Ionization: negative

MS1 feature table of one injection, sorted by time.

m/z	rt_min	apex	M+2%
123.904	8.89	7.1e0	-
101.944	8.89	7.1e0	-
197.808	8.90	4.2e1	-
162.838	8.90	3.5e1	-
145.926	8.90	1.2e1	-
118.993	8.90	9.1e0	-
171.881	8.90	6.1e0	-
100.933	8.92	1.2e1	-
183.021	8.92	1.2e1	-
206.970	8.92	8.1e0	-
168.840	8.93	3.2e1	-
117.929	8.96	2.3e1	-
425.104	8.96	5.1e0	-
163.865	8.97	1.3e1	-
118.926	8.97	8.3e0	-
122.896	8.97	8.1e0	-
160.844	8.98	4.3e1	-
138.865	8.98	1.0e1	-
176.835	8.99	1.0e1	-
126.886	8.99	5.1e0	-
143.866	9.01	1.0e1	-
183.015	9.01	9.1e0	-
556.009	9.01	8.7e0	-
530.079	9.03	5.5e1	-
195.808	9.03	3.9e1	-
157.865	9.06	6.1e0	-
172.832	9.06	4.4e1	-
123.901	9.06	6.0e0	-
127.869	9.07	2.5e1	-
168.833	9.08	3.3e1	-
146.944	9.08	1.2e1	-
112.984	9.09	5.1e0	-
117.926	9.10	1.6e1	-
168.838	9.12	3.8e1	-
145.933	9.12	8.1e0	-
134.991	9.12	8.1e0	-
531.087	9.12	2.4e1	-
134.895	9.12	1.3e1	-
183.014	9.12	1.2e1	-
122.893	9.12	7.1e0	-
218.874	9.13	4.1e0	-
180.859	9.14	1.2e1	-
510.023	9.14	1.2e1	-
138.871	9.14	8.1e0	-
102.950	9.15	2.1e1	-
127.870	9.16	2.6e1	-
164.833	9.16	1.6e1	-
114.929	9.16	8.6e0	-
173.870	9.17	1.1e1	-
143.862	9.17	9.1e0	-
129.869	9.17	6.1e0	-
178.833	9.17	6.1e0	-
165.852	9.17	6.1e0	-
118.993	9.18	7.1e0	-
648.340	9.19	4.1e0	-
125.875	9.20	4.3e1	-
174.827	9.20	2.3e1	-
293.175	9.20	1.6e1	-
163.856	9.20	1.4e1	-
161.861	9.21	1.4e1	-
221.150	9.22	1.5e1	-
195.810	9.23	4.6e1	-
102.945	9.23	2.1e1	-
117.928	9.23	2.0e1	-
101.935	9.23	1.1e1	-
123.897	9.23	6.1e0	-
138.873	9.25	1.1e1	-
134.988	9.25	1.1e1	-
201.800	9.25	7.1e0	-
207.835	9.26	1.2e1	-
172.833	9.27	3.4e1	-
163.861	9.27	1.4e1	-
180.862	9.27	1.0e1	-
316.725	9.27	8.1e0	-
177.845	9.28	1.0e1	-
100.929	9.28	1.1e1	-
141.867	9.29	1.4e1	-
145.933	9.30	1.3e1	-
161.867	9.31	1.8e1	-
117.929	9.31	1.6e1	-
187.848	9.31	7.0e0	-
174.828	9.32	2.2e1	-
112.984	9.32	7.1e0	-
197.809	9.33	5.3e1	-
199.805	9.33	3.5e1	-
647.307	9.33	5.5e0	-
173.830	9.34	7.0e0	-
520.064	9.34	8.2e0	-
157.862	9.34	8.1e0	-
172.830	9.35	4.3e1	-
134.986	9.35	9.1e0	-
128.882	9.35	4.1e0	-
100.932	9.36	1.5e1	-
221.147	9.36	8.1e0	-
352.856	9.36	3.0e0	-
368.974	9.37	2.8e1	-
146.938	9.37	1.3e1	-
114.936	9.37	1.0e1	-
178.867	9.37	8.1e0	-
178.981	9.37	6.1e0	-
207.831	9.38	1.1e1	-
101.940	9.38	9.5e0	-
153.869	9.38	8.1e0	-
162.986	9.39	9.1e0	-
157.865	9.39	8.1e0	-
141.867	9.39	1.9e1	-
201.805	9.39	1.0e1	-
112.986	9.39	5.7e0	-
200.846	9.39	3.0e0	-
195.809	9.41	4.6e1	-
183.014	9.41	1.3e1	-
176.852	9.41	7.1e0	-
166.840	9.43	3.1e0	-
125.875	9.45	4.2e1	-
117.925	9.45	1.8e1	-
128.875	9.45	3.0e0	-
326.746	9.45	8.1e0	-
136.875	9.46	2.5e1	-
293.174	9.46	8.5e0	-
162.839	9.47	4.8e1	-
163.871	9.47	1.2e1	-
146.939	9.47	1.0e1	-
172.834	9.48	3.9e1	-
199.801	9.49	3.9e1	-
125.872	9.50	4.6e1	-
114.937	9.50	1.1e1	-
118.997	9.50	5.1e0	-
193.808	9.50	3.0e0	-
138.868	9.50	9.1e0	-
137.008	9.51	3.8e1	-
236.105	9.51	2.0e1	-
201.801	9.51	8.1e0	-
172.831	9.52	3.8e1	-
183.015	9.52	1.1e1	-
103.922	9.53	1.0e1	-
229.014	9.53	8.1e0	-
134.989	9.55	1.1e1	-
779.394	9.55	3.0e0	-
368.971	9.56	3.4e1	-
163.858	9.56	1.3e1	-
153.875	9.56	1.3e1	-
206.972	9.56	6.9e0	-
164.837	9.56	2.1e1	-
101.942	9.56	7.1e0	-
206.825	9.56	6.8e0	-
180.856	9.57	8.1e0	-
168.981	9.57	7.8e0	-
143.867	9.58	1.3e1	-
129.869	9.58	9.1e0	-
135.902	9.58	8.1e0	-
158.847	9.58	4.1e0	-
102.906	9.59	3.0e0	-
173.872	9.60	1.2e1	-
146.942	9.60	1.2e1	-
179.842	9.60	9.1e0	-
141.871	9.61	2.1e1	-
163.846	9.61	1.3e1	-
158.949	9.61	3.0e0	-
160.844	9.62	5.4e1	-
172.830	9.62	4.0e1	-
117.929	9.62	2.2e1	-
112.986	9.62	5.1e0	-
100.933	9.63	2.1e1	-
207.833	9.63	1.1e1	-
429.800	9.63	5.1e0	-
115.920	9.64	3.6e1	-
174.830	9.64	2.1e1	-
145.928	9.64	1.3e1	-
168.989	9.64	8.5e0	-
101.938	9.64	8.2e0	-
151.879	9.67	6.1e0	-
206.823	9.67	5.1e0	-
137.010	9.67	2.4e1	-
171.847	9.68	6.1e0	-
368.975	9.70	2.9e1	-
141.868	9.70	1.6e1	-
318.727	9.70	4.1e0	-
161.847	9.71	7.1e0	-
186.835	9.71	6.1e0	-
157.862	9.71	6.1e0	-
103.919	9.72	1.1e1	-
172.832	9.72	5.3e1	-
162.837	9.72	4.7e1	-
145.932	9.72	9.1e0	-
162.984	9.72	7.1e0	-
102.947	9.73	2.0e1	-
114.933	9.73	1.0e1	-
339.199	9.73	8.4e0	-
201.797	9.74	7.1e0	-
128.877	9.74	4.1e0	-
144.907	9.74	4.1e0	-
123.900	9.75	4.1e0	-
153.867	9.76	8.1e0	-
122.893	9.76	7.1e0	-
137.006	9.77	2.9e1	-
103.922	9.77	1.2e1	-
174.832	9.78	2.1e1	-
485.269	9.78	2.1e1	-
117.928	9.79	1.7e1	-
485.275	9.80	2.5e1	-
162.841	9.81	4.9e1	-
141.873	9.81	1.6e1	-
143.866	9.81	1.4e1	-
159.869	9.82	1.3e1	-
125.874	9.83	4.9e1	-
199.806	9.83	4.2e1	-
368.979	9.83	1.9e1	-
145.929	9.83	1.3e1	-
168.989	9.83	1.1e1	-
178.870	9.83	8.1e0	-
199.803	9.83	3.4e1	-
249.185	9.83	2.3e1	-
164.835	9.83	2.1e1	-
103.917	9.83	1.0e1	-
187.858	9.83	9.1e0	-
122.897	9.83	7.1e0	-
584.182	9.83	4.1e0	-
135.903	9.84	1.0e1	-
102.948	9.85	1.8e1	-
183.016	9.85	1.5e1	-
153.867	9.86	7.1e0	-
279.165	9.86	4.1e0	-
115.923	9.88	2.6e1	-
136.871	9.89	1.8e1	-
205.845	9.89	4.1e0	-
100.929	9.90	1.9e1	-
134.989	9.90	8.1e0	-
118.926	9.90	7.1e0	-
137.009	9.91	4.2e1	-
112.980	9.91	4.1e0	-
118.995	9.92	7.1e0	-
172.833	9.93	4.3e1	-
199.802	9.93	3.3e1	-
141.868	9.93	1.7e1	-
405.269	9.93	8.1e0	-
180.856	9.94	1.0e1	-
219.839	9.94	5.1e0	-
129.870	9.94	8.1e0	-
157.858	9.94	7.0e0	-
123.905	9.95	6.1e0	-
102.914	9.95	5.1e0	-
531.275	9.96	1.6e1	-
143.866	9.96	1.3e1	-
326.764	9.96	4.1e0	-
134.887	9.99	2.0e1	-
178.863	9.99	1.4e1	-
217.851	9.99	5.6e0	-
100.933	10.00	2.0e1	-
485.268	10.00	1.9e1	-
136.874	10.00	1.8e1	-
165.854	10.00	8.6e0	-
129.865	10.00	5.1e0	-
183.014	10.01	1.1e1	-
486.282	10.01	8.1e0	-
711.318	10.02	8.5e0	-
187.971	10.03	3.0e0	-
531.292	10.05	1.1e1	-
173.869	10.05	9.1e0	-
584.187	10.05	4.4e0	-
141.866	10.05	1.5e1	-
182.867	10.05	8.1e0	-
721.356	10.07	1.3e1	-
103.918	10.07	1.0e1	-
316.723	10.08	9.0e0	-
168.836	10.09	4.1e1	-
163.856	10.09	1.6e1	-
102.947	10.10	2.2e1	-
101.942	10.10	6.1e0	-
174.832	10.11	2.4e1	-
141.871	10.11	1.5e1	-
217.870	10.12	4.1e0	-
158.845	10.12	4.1e0	-
162.836	10.13	5.7e1	-
117.927	10.13	2.1e1	-
265.151	10.13	5.1e0	-
112.983	10.14	7.1e0	-
485.278	10.15	1.9e1	-
173.877	10.15	1.1e1	-
100.929	10.16	1.9e1	-
118.930	10.17	1.1e1	-
118.992	10.17	8.7e0	-
264.817	10.17	3.0e0	-
172.831	10.18	5.5e1	-
129.867	10.19	9.7e0	-
151.877	10.19	8.1e0	-
145.927	10.20	1.2e1	-
118.898	10.20	4.9e0	-
164.838	10.21	2.1e1	-
206.827	10.21	7.1e0	-
318.735	10.21	7.1e0	-
297.738	10.21	6.1e0	-
103.921	10.23	1.1e1	-
138.870	10.24	1.2e1	-
114.931	10.25	1.1e1	-
128.881	10.25	5.7e0	-
209.828	10.27	4.1e0	-
174.829	10.29	2.5e1	-
485.282	10.29	1.6e1	-
118.990	10.29	7.1e0	-
101.939	10.30	9.1e0	-
649.333	10.30	5.1e0	-
129.869	10.32	1.0e1	-
124.892	10.32	7.1e0	-
218.855	10.32	6.1e0	-
164.834	10.33	2.1e1	-
102.950	10.33	1.8e1	-
721.348	10.34	1.2e1	-
103.918	10.35	1.1e1	-
126.881	10.35	7.8e0	-
168.839	10.37	3.0e1	-
134.887	10.37	2.6e1	-
164.838	10.37	1.9e1	-
676.354	10.37	1.0e1	-
207.833	10.37	8.1e0	-
151.880	10.38	1.1e1	-
125.930	10.39	5.1e0	-
314.739	10.40	1.1e1	-
112.981	10.40	6.1e0	-
124.897	10.41	4.1e0	-
199.802	10.42	4.0e1	-
174.826	10.42	2.3e1	-
172.831	10.43	4.9e1	-
675.362	10.43	2.6e1	-
146.940	10.43	1.1e1	-
151.875	10.43	1.0e1	-
208.828	10.43	8.1e0	-
127.870	10.43	3.6e1	-
124.888	10.44	4.1e0	-
137.008	10.45	3.3e1	-
141.869	10.45	2.1e1	-
183.014	10.45	1.2e1	-
143.863	10.45	9.4e0	-
188.853	10.45	8.1e0	-
168.836	10.46	5.1e1	-
675.355	10.46	2.5e1	-
113.926	10.46	7.1e0	-
312.734	10.46	7.1e0	-
174.830	10.47	2.4e1	-
122.895	10.47	6.9e0	-
157.870	10.48	9.1e0	-
172.828	10.49	5.1e1	-
155.860	10.49	3.0e0	-
143.870	10.49	1.0e1	-
249.148	10.50	1.4e1	-
103.920	10.50	1.1e1	-
179.839	10.50	9.4e0	-
178.978	10.50	6.1e0	-
123.901	10.50	3.0e0	-
176.825	10.51	7.8e0	-
114.935	10.52	1.1e1	-
134.984	10.53	1.0e1	-
103.926	10.53	9.1e0	-
157.862	10.54	8.1e0	-
182.860	10.54	7.1e0	-
173.876	10.54	4.1e0	-
159.866	10.55	1.8e1	-
178.864	10.55	8.1e0	-
115.919	10.56	4.5e1	-
135.898	10.56	1.1e1	-
163.874	10.57	5.9e0	-
145.931	10.59	9.7e0	-
159.875	10.60	9.1e0	-
675.367	10.60	2.0e1	-
158.847	10.61	3.0e0	-
134.875	10.62	2.4e1	-
265.146	10.63	1.4e1	-
163.867	10.63	1.4e1	-
134.991	10.63	9.1e0	-
127.872	10.64	3.2e1	-
314.740	10.64	9.1e0	-
122.899	10.65	7.1e0	-
113.929	10.65	6.1e0	-
165.865	10.65	5.1e0	-
199.806	10.66	3.9e1	-
117.927	10.66	2.0e1	-
339.210	10.67	1.0e1	-
206.822	10.67	6.1e0	-
168.837	10.68	4.7e1	-
143.859	10.68	9.5e0	-
137.010	10.69	3.3e1	-
114.933	10.70	9.1e0	-
143.868	10.71	1.2e1	-
100.930	10.72	1.8e1	-
178.978	10.73	9.0e0	-
125.874	10.74	4.9e1	-
168.833	10.76	3.5e1	-
339.203	10.76	8.1e0	-
158.844	10.76	6.1e0	-
201.802	10.76	1.6e1	-
103.917	10.76	1.3e1	-
418.963	10.77	1.4e1	-
161.860	10.77	1.1e1	-
118.998	10.77	6.2e0	-
214.819	10.78	1.0e1	-
164.836	10.79	2.5e1	-
146.934	10.79	1.0e1	-
177.842	10.79	8.1e0	-
128.928	10.82	5.1e0	-
118.991	10.83	4.1e0	-
135.895	10.84	5.1e0	-
